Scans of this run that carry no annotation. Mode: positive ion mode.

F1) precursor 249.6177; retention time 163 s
* [234.073, 61]
* [233.071, 262]
* [227.104, 999]
* [225.062, 72]
* [207.052, 395]
* [205.090, 422]
* [196.086, 84]
* [189.042, 134]
* [183.075, 164]
* [174.072, 125]
* [163.028, 269]
* [161.066, 251]
* [145.016, 150]
* [139.052, 74]

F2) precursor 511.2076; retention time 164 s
* [511.208, 999]
* [509.220, 149]
* [453.206, 17]
* [451.215, 15]
* [409.175, 28]
* [321.119, 17]
* [277.097, 35]
* [251.080, 57]
* [233.068, 36]
* [221.071, 16]
* [207.052, 52]
* [189.042, 23]
* [163.024, 14]
* [145.016, 23]

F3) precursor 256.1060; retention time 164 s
* [256.106, 999]
* [251.079, 37]
* [227.105, 101]
* [212.082, 30]
* [207.052, 57]
* [205.091, 118]
* [196.087, 35]
* [183.076, 139]
* [174.069, 50]
* [168.053, 58]
* [163.028, 58]
* [161.065, 143]
* [146.040, 48]
* [139.052, 46]

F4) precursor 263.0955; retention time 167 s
* [263.097, 999]
* [251.081, 76]
* [240.092, 91]
* [234.096, 144]
* [225.089, 161]
* [212.081, 173]
* [203.077, 117]
* [190.068, 119]
* [183.075, 146]
* [168.052, 98]
* [161.065, 184]
* [159.047, 71]
* [146.037, 82]
* [103.038, 73]

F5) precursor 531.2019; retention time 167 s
* [531.204, 168]
* [529.305, 176]
* [529.184, 80]
* [528.297, 999]
* [527.290, 154]
* [503.314, 24]
* [499.270, 44]
* [474.202, 25]
* [473.190, 46]
* [279.122, 53]
* [213.121, 27]
* [147.039, 32]
* [133.085, 47]
* [103.037, 47]

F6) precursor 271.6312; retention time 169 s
* [251.081, 361]
* [249.116, 999]
* [233.068, 362]
* [227.104, 324]
* [207.053, 481]
* [205.090, 182]
* [196.084, 116]
* [189.043, 146]
* [183.078, 142]
* [181.037, 100]
* [163.026, 298]
* [161.064, 259]
* [145.016, 160]
* [89.059, 122]

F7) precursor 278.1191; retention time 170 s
* [278.119, 999]
* [251.077, 93]
* [249.121, 49]
* [227.104, 184]
* [207.055, 75]
* [205.090, 77]
* [183.078, 107]
* [181.061, 78]
* [168.054, 111]
* [161.064, 136]
* [159.049, 86]
* [147.038, 45]
* [146.041, 83]
* [139.050, 53]

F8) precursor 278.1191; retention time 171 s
* [278.119, 999]
* [251.080, 68]
* [249.117, 81]
* [227.105, 89]
* [207.052, 71]
* [205.091, 98]
* [203.075, 57]
* [183.077, 88]
* [181.039, 34]
* [174.070, 48]
* [168.053, 103]
* [161.064, 63]
* [155.045, 39]
* [146.039, 93]

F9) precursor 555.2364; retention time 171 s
* [555.244, 112]
* [553.246, 999]
* [496.244, 33]
* [495.240, 144]
* [438.238, 10]
* [437.236, 52]

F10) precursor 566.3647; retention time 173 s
* [566.364, 65]
* [564.359, 999]
* [549.338, 37]
* [548.335, 174]
* [547.332, 679]
* [309.190, 22]
* [293.142, 98]
* [265.162, 26]
* [221.137, 46]
* [177.111, 159]
* [134.088, 22]
* [133.085, 348]
* [89.059, 357]
* [87.044, 39]

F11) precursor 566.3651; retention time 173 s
* [566.365, 56]
* [564.359, 999]
* [549.339, 35]
* [548.336, 163]
* [547.333, 667]
* [309.189, 24]
* [293.143, 107]
* [265.163, 26]
* [221.137, 49]
* [177.111, 164]
* [134.089, 25]
* [133.085, 329]
* [89.059, 318]
* [87.044, 29]

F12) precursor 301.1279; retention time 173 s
* [301.129, 999]
* [293.072, 211]
* [249.042, 255]
* [235.086, 197]
* [205.014, 306]
* [204.072, 542]
* [203.075, 174]
* [182.060, 414]
* [178.998, 197]
* [160.047, 250]
* [147.037, 646]
* [146.039, 144]
* [138.036, 325]
* [89.059, 238]

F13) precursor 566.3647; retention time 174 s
* [566.365, 53]
* [564.359, 999]
* [549.339, 38]
* [548.336, 150]
* [547.332, 639]
* [309.189, 20]
* [265.163, 24]
* [221.137, 47]
* [177.111, 144]
* [134.088, 21]
* [133.085, 304]
* [131.070, 20]
* [89.059, 296]
* [87.044, 29]

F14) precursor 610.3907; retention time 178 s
* [610.391, 71]
* [608.386, 999]
* [593.365, 31]
* [592.361, 125]
* [591.359, 472]
* [315.155, 35]
* [265.162, 21]
* [221.137, 39]
* [177.111, 117]
* [134.089, 18]
* [133.085, 291]
* [131.070, 15]
* [89.059, 273]
* [87.044, 24]

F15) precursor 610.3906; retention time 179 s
* [610.391, 67]
* [608.385, 999]
* [593.363, 22]
* [592.363, 115]
* [591.359, 437]
* [309.189, 14]
* [265.162, 15]
* [221.137, 33]
* [177.111, 111]
* [134.088, 14]
* [133.085, 280]
* [131.070, 18]
* [89.059, 271]
* [87.044, 28]

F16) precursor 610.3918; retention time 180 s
* [610.390, 65]
* [608.386, 999]
* [593.364, 30]
* [592.363, 124]
* [591.359, 448]
* [353.218, 16]
* [221.138, 33]
* [177.111, 106]
* [175.097, 15]
* [134.088, 15]
* [133.085, 273]
* [131.070, 17]
* [89.059, 263]
* [87.044, 31]

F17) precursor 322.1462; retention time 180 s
* [322.145, 999]
* [277.098, 65]
* [271.131, 73]
* [251.078, 82]
* [218.101, 63]
* [207.057, 53]
* [203.076, 92]
* [181.062, 108]
* [168.055, 123]
* [164.068, 182]
* [159.049, 101]
* [146.040, 116]
* [136.076, 88]
* [89.059, 111]

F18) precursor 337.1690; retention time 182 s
* [337.169, 999]
* [329.188, 43]
* [315.156, 78]
* [277.095, 47]
* [251.080, 48]
* [233.068, 44]
* [207.054, 48]
* [188.102, 56]
* [177.111, 33]
* [166.090, 69]
* [163.028, 33]
* [144.076, 47]
* [133.085, 89]
* [89.059, 97]

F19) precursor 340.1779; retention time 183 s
* [340.178, 999]
* [338.669, 18]
* [338.169, 27]
* [337.684, 7]
* [334.218, 6]
* [329.688, 7]
* [329.198, 6]
* [177.113, 11]
* [174.073, 6]
* [166.089, 7]
* [144.072, 9]
* [133.085, 32]
* [89.060, 21]
* [80.053, 6]

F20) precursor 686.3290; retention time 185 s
* [686.329, 999]
* [683.433, 41]
* [629.321, 60]
* [628.322, 165]
* [627.319, 627]
* [627.234, 19]
* [570.321, 31]
* [569.317, 160]
* [345.153, 17]
* [87.045, 23]

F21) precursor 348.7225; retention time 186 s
* [347.172, 75]
* [340.209, 81]
* [221.137, 197]
* [199.125, 141]
* [188.102, 86]
* [177.111, 490]
* [166.089, 142]
* [155.098, 183]
* [144.076, 122]
* [133.085, 809]
* [124.081, 84]
* [102.067, 115]
* [89.059, 999]
* [80.055, 93]

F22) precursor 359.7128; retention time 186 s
* [351.702, 125]
* [351.201, 447]
* [337.167, 238]
* [254.143, 122]
* [251.079, 126]
* [232.128, 158]
* [210.117, 162]
* [207.052, 175]
* [188.103, 413]
* [177.111, 326]
* [166.089, 595]
* [144.076, 334]
* [133.085, 627]
* [89.059, 999]

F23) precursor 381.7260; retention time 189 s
* [373.715, 111]
* [373.213, 481]
* [362.723, 102]
* [362.222, 101]
* [254.145, 101]
* [232.128, 257]
* [221.137, 115]
* [210.115, 271]
* [188.103, 493]
* [177.111, 374]
* [166.089, 427]
* [144.076, 326]
* [133.085, 711]
* [89.059, 999]

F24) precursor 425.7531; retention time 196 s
* [417.741, 167]
* [417.241, 483]
* [406.249, 136]
* [254.142, 172]
* [232.130, 228]
* [221.136, 130]
* [210.116, 254]
* [199.126, 86]
* [188.102, 332]
* [177.113, 352]
* [166.089, 386]
* [144.076, 303]
* [133.085, 698]
* [89.059, 999]

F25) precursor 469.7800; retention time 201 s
* [461.770, 297]
* [461.268, 523]
* [458.787, 188]
* [276.155, 227]
* [254.142, 232]
* [232.129, 315]
* [221.138, 192]
* [210.115, 215]
* [188.101, 320]
* [177.112, 471]
* [166.090, 140]
* [144.077, 161]
* [133.085, 744]
* [89.059, 999]

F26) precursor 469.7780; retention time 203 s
* [461.768, 279]
* [461.266, 553]
* [458.788, 282]
* [450.278, 161]
* [254.143, 182]
* [232.131, 327]
* [221.138, 326]
* [210.115, 176]
* [188.102, 197]
* [177.111, 606]
* [166.090, 329]
* [133.085, 759]
* [103.039, 235]
* [89.060, 999]

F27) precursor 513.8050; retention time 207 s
* [513.802, 320]
* [505.792, 330]
* [505.293, 556]
* [503.317, 130]
* [502.807, 203]
* [232.127, 243]
* [221.137, 120]
* [210.116, 390]
* [188.102, 140]
* [177.110, 427]
* [166.089, 154]
* [144.076, 236]
* [133.084, 999]
* [89.059, 878]

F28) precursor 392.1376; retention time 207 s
* [392.139, 999]
* [382.681, 30]
* [364.110, 96]
* [363.103, 86]
* [335.071, 57]
* [330.726, 41]
* [299.105, 35]
* [233.164, 39]
* [219.112, 23]
* [169.098, 200]
* [151.087, 92]
* [146.091, 23]
* [89.062, 41]
* [87.038, 23]

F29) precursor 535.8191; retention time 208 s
* [535.818, 765]
* [527.806, 526]
* [527.306, 813]
* [524.829, 308]
* [265.161, 149]
* [254.141, 337]
* [232.128, 205]
* [221.139, 209]
* [210.116, 246]
* [188.098, 211]
* [177.110, 510]
* [144.074, 132]
* [133.085, 999]
* [89.059, 746]

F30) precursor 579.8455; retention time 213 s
* [579.844, 999]
* [577.364, 141]
* [572.333, 155]
* [571.833, 304]
* [571.332, 697]
* [569.358, 214]
* [568.853, 247]
* [254.139, 156]
* [232.128, 220]
* [221.137, 177]
* [177.111, 406]
* [166.090, 139]
* [133.085, 566]
* [89.059, 323]

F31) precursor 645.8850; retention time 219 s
* [645.886, 999]
* [644.008, 123]
* [643.907, 338]
* [643.405, 370]
* [637.868, 153]
* [637.373, 275]
* [635.902, 121]
* [635.398, 256]
* [634.889, 242]
* [177.111, 253]
* [166.086, 131]
* [133.086, 610]
* [124.081, 175]
* [89.059, 469]

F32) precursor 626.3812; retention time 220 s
* [624.034, 249]
* [623.033, 999]
* [541.009, 61]
* [331.954, 35]
* [311.945, 34]
* [265.164, 58]
* [245.936, 72]
* [221.137, 44]
* [199.126, 63]
* [177.112, 92]
* [155.098, 35]
* [133.086, 160]
* [103.038, 44]
* [89.059, 134]

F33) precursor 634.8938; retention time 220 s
* [633.335, 548]
* [632.366, 241]
* [349.661, 160]
* [309.189, 187]
* [283.180, 193]
* [265.170, 232]
* [243.148, 252]
* [235.118, 224]
* [221.136, 330]
* [177.111, 476]
* [175.093, 246]
* [166.093, 182]
* [133.085, 999]
* [89.059, 643]

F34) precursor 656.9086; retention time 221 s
* [656.910, 310]
* [655.362, 331]
* [353.221, 134]
* [283.172, 123]
* [254.143, 168]
* [243.151, 174]
* [232.127, 185]
* [221.140, 177]
* [193.065, 123]
* [188.102, 192]
* [177.112, 732]
* [133.085, 766]
* [89.060, 999]
* [87.046, 146]

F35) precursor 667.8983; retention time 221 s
* [667.896, 999]
* [666.243, 77]
* [665.920, 307]
* [665.421, 294]
* [659.892, 129]
* [659.382, 196]
* [657.409, 223]
* [656.912, 275]
* [648.392, 81]
* [327.196, 77]
* [177.111, 133]
* [133.084, 570]
* [117.090, 87]
* [89.059, 583]

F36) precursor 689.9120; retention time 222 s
* [689.912, 854]
* [688.206, 167]
* [687.927, 368]
* [687.434, 999]
* [681.899, 167]
* [681.385, 203]
* [679.930, 335]
* [679.423, 230]
* [678.907, 173]
* [177.106, 209]
* [175.093, 283]
* [133.084, 763]
* [90.062, 192]
* [89.060, 584]

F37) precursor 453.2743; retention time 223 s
* [453.271, 97]
* [436.266, 80]
* [435.257, 349]
* [347.203, 136]
* [303.172, 89]
* [259.154, 99]
* [216.132, 124]
* [215.126, 999]
* [177.112, 124]
* [146.094, 62]
* [133.085, 260]
* [124.081, 100]
* [89.059, 230]
* [87.047, 71]

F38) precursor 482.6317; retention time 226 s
* [409.245, 140]
* [275.168, 137]
* [259.145, 148]
* [221.151, 137]
* [215.128, 999]
* [177.110, 585]
* [166.089, 277]
* [146.094, 390]
* [133.085, 647]
* [124.080, 274]
* [103.041, 161]
* [102.070, 191]
* [89.060, 932]
* [80.055, 188]

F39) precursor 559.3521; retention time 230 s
* [559.352, 173]
* [542.326, 80]
* [541.323, 240]
* [524.311, 46]
* [523.310, 183]
* [347.209, 44]
* [303.179, 121]
* [259.152, 115]
* [216.130, 100]
* [215.127, 999]
* [197.116, 62]
* [177.113, 52]
* [133.086, 66]
* [89.060, 55]

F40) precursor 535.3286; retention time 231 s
* [533.254, 183]
* [221.136, 127]
* [199.123, 113]
* [187.097, 94]
* [177.110, 598]
* [155.096, 251]
* [146.095, 123]
* [134.088, 118]
* [133.085, 999]
* [124.079, 182]
* [102.068, 96]
* [99.985, 95]
* [89.059, 922]
* [80.054, 112]

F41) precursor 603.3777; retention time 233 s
* [603.379, 187]
* [586.352, 64]
* [585.346, 203]
* [568.341, 51]
* [567.336, 217]
* [391.235, 36]
* [347.205, 57]
* [303.179, 136]
* [259.154, 123]
* [216.134, 82]
* [215.127, 999]
* [197.117, 59]
* [133.083, 95]
* [89.060, 64]

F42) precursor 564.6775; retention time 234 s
* [562.342, 222]
* [562.207, 124]
* [359.059, 119]
* [265.166, 119]
* [243.147, 294]
* [221.137, 168]
* [210.117, 124]
* [199.126, 612]
* [177.111, 999]
* [168.108, 129]
* [133.085, 669]
* [102.067, 199]
* [89.059, 529]
* [80.056, 165]

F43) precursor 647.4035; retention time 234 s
* [647.402, 211]
* [630.375, 51]
* [629.379, 118]
* [611.363, 86]
* [391.228, 38]
* [347.208, 96]
* [303.180, 126]
* [259.154, 158]
* [216.130, 139]
* [215.127, 999]
* [197.117, 34]
* [177.110, 52]
* [133.085, 82]
* [89.059, 120]

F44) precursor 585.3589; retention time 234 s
* [567.339, 284]
* [435.258, 115]
* [303.176, 121]
* [295.689, 127]
* [259.155, 234]
* [221.136, 236]
* [215.126, 999]
* [177.111, 349]
* [146.094, 111]
* [144.078, 151]
* [133.085, 552]
* [124.079, 232]
* [90.061, 220]
* [89.059, 725]

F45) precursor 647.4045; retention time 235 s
* [647.405, 293]
* [629.376, 145]
* [612.364, 49]
* [611.358, 97]
* [347.208, 67]
* [303.178, 147]
* [259.153, 141]
* [241.143, 37]
* [216.129, 139]
* [215.127, 999]
* [197.118, 52]
* [133.085, 82]
* [125.095, 49]
* [89.059, 94]

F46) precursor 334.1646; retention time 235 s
* [334.165, 999]
* [321.114, 117]
* [300.965, 85]
* [289.006, 90]
* [277.100, 215]
* [257.177, 93]
* [252.078, 83]
* [249.118, 647]
* [238.131, 93]
* [217.124, 100]
* [215.142, 83]
* [207.053, 100]
* [200.133, 88]
* [183.076, 98]

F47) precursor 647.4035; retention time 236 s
* [647.406, 400]
* [644.020, 77]
* [630.378, 95]
* [629.374, 182]
* [612.369, 52]
* [611.362, 181]
* [347.210, 93]
* [303.179, 157]
* [259.154, 204]
* [216.130, 127]
* [215.126, 999]
* [133.084, 106]
* [125.094, 46]
* [89.059, 73]

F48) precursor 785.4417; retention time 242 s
* [785.439, 123]
* [783.434, 999]
* [783.287, 11]

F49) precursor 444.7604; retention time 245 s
* [443.218, 161]
* [442.218, 276]
* [429.135, 177]
* [428.313, 511]
* [428.253, 225]
* [427.739, 498]
* [427.242, 357]
* [383.216, 215]
* [301.164, 238]
* [215.128, 999]
* [193.052, 186]
* [187.113, 190]
* [166.090, 215]
* [117.089, 161]

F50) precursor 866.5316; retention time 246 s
* [866.540, 920]
* [594.367, 98]
* [436.747, 91]
* [303.175, 93]
* [261.172, 105]
* [259.153, 224]
* [225.183, 122]
* [216.131, 129]
* [215.127, 999]
* [195.103, 107]
* [177.113, 83]
* [133.087, 234]
* [107.067, 93]
* [89.062, 119]

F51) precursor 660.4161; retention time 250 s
* [660.422, 999]
* [644.402, 97]
* [643.398, 241]
* [625.390, 117]
* [478.274, 68]
* [437.095, 74]
* [375.265, 70]
* [317.196, 104]
* [273.172, 155]
* [230.150, 82]
* [229.142, 925]
* [177.106, 90]
* [130.089, 84]
* [89.059, 90]

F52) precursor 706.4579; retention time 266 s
* [706.463, 986]
* [704.915, 152]
* [704.413, 305]
* [704.210, 160]
* [678.277, 102]
* [639.341, 110]
* [450.745, 102]
* [431.812, 120]
* [367.149, 112]
* [167.118, 110]
* [144.107, 203]
* [143.106, 999]
* [133.087, 118]
* [89.056, 128]

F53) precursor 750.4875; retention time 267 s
* [750.489, 999]
* [745.797, 90]
* [733.470, 154]
* [639.346, 69]
* [529.343, 85]
* [437.227, 97]
* [429.111, 94]
* [177.112, 69]
* [149.018, 81]
* [144.109, 88]
* [143.106, 614]
* [133.083, 74]
* [89.061, 120]
* [87.042, 104]

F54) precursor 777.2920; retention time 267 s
* [777.291, 999]
* [775.426, 166]
* [775.369, 119]
* [773.438, 135]
* [726.445, 156]
* [711.747, 115]
* [472.305, 139]
* [439.513, 115]
* [386.092, 159]
* [363.209, 125]
* [327.844, 115]
* [281.097, 146]
* [193.053, 166]
* [150.026, 142]

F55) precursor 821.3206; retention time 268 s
* [821.317, 999]
* [819.455, 118]
* [817.363, 82]
* [817.320, 75]
* [777.506, 68]
* [737.453, 111]
* [689.045, 68]
* [611.258, 89]
* [609.754, 70]
* [429.129, 75]
* [320.005, 73]
* [279.201, 70]
* [143.107, 70]
* [91.049, 73]

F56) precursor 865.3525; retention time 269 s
* [865.348, 999]
* [863.369, 104]
* [861.393, 67]
* [849.342, 72]
* [839.400, 64]
* [595.256, 79]
* [561.325, 80]
* [515.767, 80]
* [439.230, 66]
* [433.659, 79]
* [429.117, 61]
* [263.101, 63]
* [133.082, 71]
* [96.080, 64]

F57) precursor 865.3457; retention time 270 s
* [865.345, 999]
* [863.429, 117]
* [861.397, 227]
* [773.529, 77]
* [655.291, 85]
* [443.104, 79]
* [429.123, 92]
* [378.123, 85]
* [377.097, 81]
* [237.147, 74]
* [214.997, 74]
* [187.077, 74]
* [103.039, 81]
* [89.058, 243]

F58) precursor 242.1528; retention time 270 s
* [242.153, 999]
* [223.169, 93]
* [207.082, 76]
* [206.994, 62]
* [182.096, 54]
* [176.023, 54]
* [173.081, 59]
* [172.997, 71]
* [172.078, 85]
* [159.064, 79]
* [158.999, 71]
* [149.058, 65]
* [145.020, 59]
* [117.066, 59]

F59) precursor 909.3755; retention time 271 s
* [909.380, 999]
* [907.369, 114]
* [905.963, 79]
* [832.281, 70]
* [781.264, 68]
* [606.319, 79]
* [565.177, 68]
* [497.285, 72]
* [473.071, 66]
* [444.227, 68]
* [429.125, 105]
* [341.069, 120]
* [317.214, 74]
* [279.230, 70]

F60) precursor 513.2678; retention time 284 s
* [513.266, 999]
* [511.265, 185]
* [461.225, 102]
* [453.250, 117]
* [443.226, 99]
* [443.207, 104]
* [396.239, 143]
* [364.147, 97]
* [333.244, 102]
* [329.205, 107]
* [255.155, 219]
* [216.130, 123]
* [165.133, 104]
* [133.085, 94]

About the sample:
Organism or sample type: Homo sapiens
Mass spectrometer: maXis
Study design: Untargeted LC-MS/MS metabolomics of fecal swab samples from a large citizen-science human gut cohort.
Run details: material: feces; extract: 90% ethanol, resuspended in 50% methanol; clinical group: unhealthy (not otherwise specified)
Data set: AmericanGut3K dataset
Keywords: Fecal
